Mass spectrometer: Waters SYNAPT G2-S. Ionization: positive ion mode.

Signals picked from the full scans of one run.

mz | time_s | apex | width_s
464.993 | 1098 | 4.6e2 | 15
527.005 | 1098 | 4.3e2 | 11
496.952 | 1098 | 4.0e2 | 46
731.136 | 1098 | 2.7e2 | 5
160.045 | 1098 | 2.7e2 | 66
199.180 | 1098 | 1.9e2 | 28
298.976 | 1098 | 1.9e2 | 28
342.985 | 1099 | 3.2e2 | 8
116.986 | 1099 | 3.0e2 | 39
182.017 | 1099 | 2.4e2 | 11
711.210 | 1099 | 2.1e2 | 11
259.997 | 1099 | 2.0e2 | 12
399.250 | 1099 | 1.9e2 | 14
422.962 | 1099 | 1.7e2 | 11
263.982 | 1099 | 1.7e2 | 10
429.243 | 1099 | 1.6e2 | 19
438.951 | 1099 | 1.5e2 | 15
184.001 | 1100 | 4.0e2 | 9
224.026 | 1100 | 3.7e2 | 8
327.006 | 1100 | 2.9e2 | 10
300.987 | 1100 | 1.8e2 | 14
265.003 | 1100 | 1.7e2 | 13
213.114 | 1100 | 1.4e2 | 8
422.983 | 1100 | 1.4e2 | 6
141.051 | 1100 | 1.4e2 | 14
683.999 | 1100 | 1.2e2 | 9
306.302 | 1101 | 3.1e2 | 8
761.220 | 1101 | 3.0e2 | 25
100.972 | 1101 | 2.7e2 | 25
170.129 | 1101 | 2.5e2 | 16
217.104 | 1101 | 2.3e2 | 35
165.113 | 1101 | 2.2e2 | 12
165.000 | 1101 | 1.3e2 | 10
312.075 | 1101 | 1.3e2 | 11
611.175 | 1102 | 3.4e2 | 8
356.965 | 1102 | 3.1e2 | 33
288.040 | 1102 | 2.9e2 | 28
427.050 | 1102 | 2.8e2 | 12
200.973 | 1102 | 2.4e2 | 35
158.996 | 1102 | 1.6e2 | 22
362.967 | 1102 | 1.5e2 | 8
482.999 | 1102 | 1.5e2 | 44
233.077 | 1102 | 1.5e2 | 8
638.959 | 1102 | 1.5e2 | 6
686.189 | 1103 | 4.7e2 | 7
482.974 | 1103 | 2.6e2 | 5
781.143 | 1103 | 1.8e2 | 11
335.341 | 1103 | 1.8e2 | 15
400.951 | 1103 | 1.4e2 | 5
468.991 | 1103 | 1.4e2 | 12
386.994 | 1103 | 1.4e2 | 46
300.023 | 1104 | 3.2e2 | 33
327.003 | 1104 | 2.2e2 | 13
424.977 | 1104 | 1.8e2 | 19
452.024 | 1104 | 1.6e2 | 9
506.982 | 1104 | 1.3e2 | 15
423.976 | 1104 | 1.2e2 | 9
214.954 | 1105 | 4.4e2 | 23
143.018 | 1105 | 3.5e2 | 19
800.245 | 1105 | 2.5e2 | 31
421.967 | 1105 | 2.2e2 | 12
390.015 | 1105 | 1.8e2 | 20
547.998 | 1105 | 1.8e2 | 8
173.078 | 1105 | 1.7e2 | 8
437.201 | 1105 | 1.7e2 | 8
834.234 | 1106 | 4.4e2 | 12
400.969 | 1106 | 4.2e2 | 6
551.632 | 1106 | 3.9e2 | 8
212.237 | 1106 | 3.6e2 | 18
547.000 | 1106 | 2.8e2 | 26
687.204 | 1106 | 2.6e2 | 9
194.151 | 1106 | 2.0e2 | 6
182.013 | 1106 | 2.0e2 | 24
622.981 | 1106 | 1.6e2 | 9
262.976 | 1108 | 4.2e2 | 4
687.197 | 1108 | 3.6e2 | 10
400.974 | 1108 | 3.5e2 | 27
348.327 | 1108 | 2.2e2 | 14
422.990 | 1108 | 1.9e2 | 17
101.950 | 1108 | 1.8e2 | 25
310.008 | 1108 | 1.4e2 | 9
370.024 | 1108 | 1.4e2 | 10
167.048 | 1108 | 1.4e2 | 10
143.039 | 1109 | 4.4e2 | 12
406.986 | 1109 | 3.9e2 | 12
466.002 | 1109 | 3.8e2 | 27
542.982 | 1109 | 2.3e2 | 20
659.472 | 1109 | 1.6e2 | 8
801.245 | 1109 | 1.5e2 | 28
271.165 | 1109 | 1.4e2 | 11
408.995 | 1109 | 1.3e2 | 10
422.982 | 1110 | 3.4e2 | 4
227.019 | 1110 | 2.6e2 | 12
274.975 | 1110 | 2.6e2 | 8
429.237 | 1110 | 2.2e2 | 19
258.278 | 1110 | 2.0e2 | 8
427.056 | 1110 | 1.9e2 | 7
504.975 | 1110 | 1.8e2 | 11
406.995 | 1110 | 1.7e2 | 9
731.122 | 1110 | 1.5e2 | 10
365.136 | 1110 | 1.4e2 | 7
259.995 | 1110 | 1.3e2 | 12
335.124 | 1110 | 1.3e2 | 19
834.244 | 1111 | 3.4e2 | 15
240.002 | 1111 | 2.7e2 | 10
385.994 | 1111 | 2.5e2 | 8
325.023 | 1111 | 2.1e2 | 8
482.968 | 1111 | 1.9e2 | 9
371.014 | 1111 | 1.7e2 | 10
484.972 | 1111 | 1.6e2 | 9
528.007 | 1111 | 1.5e2 | 13
280.950 | 1111 | 1.5e2 | 6
247.003 | 1112 | 4.6e2 | 47
752.231 | 1112 | 3.4e2 | 17
183.999 | 1112 | 3.1e2 | 16
283.000 | 1112 | 2.6e2 | 18
833.244 | 1112 | 2.4e2 | 7
450.029 | 1112 | 2.2e2 | 7
156.966 | 1112 | 2.1e2 | 22
126.030 | 1112 | 1.9e2 | 12
624.953 | 1112 | 1.8e2 | 24
422.959 | 1112 | 1.7e2 | 12
169.134 | 1112 | 1.6e2 | 13
563.979 | 1112 | 1.5e2 | 13
488.997 | 1112 | 1.5e2 | 18
516.540 | 1112 | 1.4e2 | 12
836.233 | 1112 | 1.4e2 | 24
556.962 | 1113 | 2.7e2 | 20
267.032 | 1113 | 2.6e2 | 10
443.032 | 1113 | 2.3e2 | 24
303.019 | 1113 | 2.3e2 | 24
346.311 | 1113 | 1.7e2 | 25
416.931 | 1113 | 1.6e2 | 9
175.134 | 1113 | 1.4e2 | 9
570.598 | 1113 | 1.2e2 | 10
388.393 | 1114 | 2.6e2 | 38
348.324 | 1114 | 2.2e2 | 16
420.959 | 1115 | 3.6e2 | 8
399.970 | 1115 | 2.2e2 | 9
124.036 | 1115 | 1.7e2 | 15
127.026 | 1116 | 1.4e2 | 11
835.238 | 1117 | 2.6e2 | 14
427.052 | 1117 | 2.5e2 | 9
780.146 | 1117 | 1.7e2 | 28
360.957 | 1117 | 1.7e2 | 4
449.024 | 1118 | 2.7e2 | 10
280.094 | 1118 | 2.3e2 | 14
612.186 | 1118 | 2.1e2 | 18
226.180 | 1118 | 2.1e2 | 27
422.936 | 1118 | 1.2e2 | 8
781.144 | 1120 | 1.8e2 | 16
779.148 | 1120 | 1.8e2 | 8
800.248 | 1121 | 1.6e2 | 15
550.627 | 1122 | 4.0e2 | 8
213.113 | 1122 | 1.5e2 | 22
202.067 | 1122 | 1.5e2 | 12
246.018 | 1122 | 1.4e2 | 10
526.431 | 1122 | 1.2e2 | 9
389.013 | 1123 | 3.3e2 | 51
482.972 | 1123 | 2.7e2 | 7
384.988 | 1123 | 2.7e2 | 11
422.968 | 1123 | 2.2e2 | 4
123.040 | 1123 | 2.1e2 | 16
264.999 | 1123 | 1.5e2 | 10
385.005 | 1124 | 3.5e2 | 10
101.020 | 1125 | 4.7e2 | 19
752.229 | 1125 | 2.7e2 | 12
835.233 | 1125 | 2.6e2 | 6
339.968 | 1125 | 1.7e2 | 14
402.407 | 1125 | 1.5e2 | 13
200.973 | 1126 | 2.2e2 | 15
467.005 | 1126 | 1.3e2 | 12
229.004 | 1127 | 2.4e2 | 8
438.950 | 1127 | 1.9e2 | 6
107.009 | 1127 | 1.6e2 | 29
267.040 | 1127 | 1.3e2 | 14
145.035 | 1127 | 1.2e2 | 6
262.974 | 1128 | 2.3e2 | 9
340.985 | 1128 | 2.2e2 | 12
436.944 | 1128 | 1.6e2 | 7
515.529 | 1129 | 3.5e2 | 8
761.208 | 1129 | 2.8e2 | 7
125.018 | 1129 | 2.5e2 | 10
285.011 | 1129 | 1.7e2 | 12
622.988 | 1129 | 1.6e2 | 10
465.998 | 1130 | 2.6e2 | 27
274.974 | 1130 | 1.8e2 | 10
258.278 | 1130 | 1.6e2 | 15
129.102 | 1130 | 1.6e2 | 24
171.146 | 1130 | 1.2e2 | 7
354.281 | 1132 | 3.8e2 | 16
326.378 | 1132 | 3.1e2 | 10
525.004 | 1132 | 2.8e2 | 6
413.261 | 1132 | 2.5e2 | 9
303.052 | 1132 | 2.0e2 | 9
541.986 | 1132 | 1.9e2 | 7
310.012 | 1132 | 1.8e2 | 13
486.994 | 1132 | 1.8e2 | 8
225.028 | 1132 | 1.7e2 | 7
422.934 | 1132 | 1.4e2 | 8
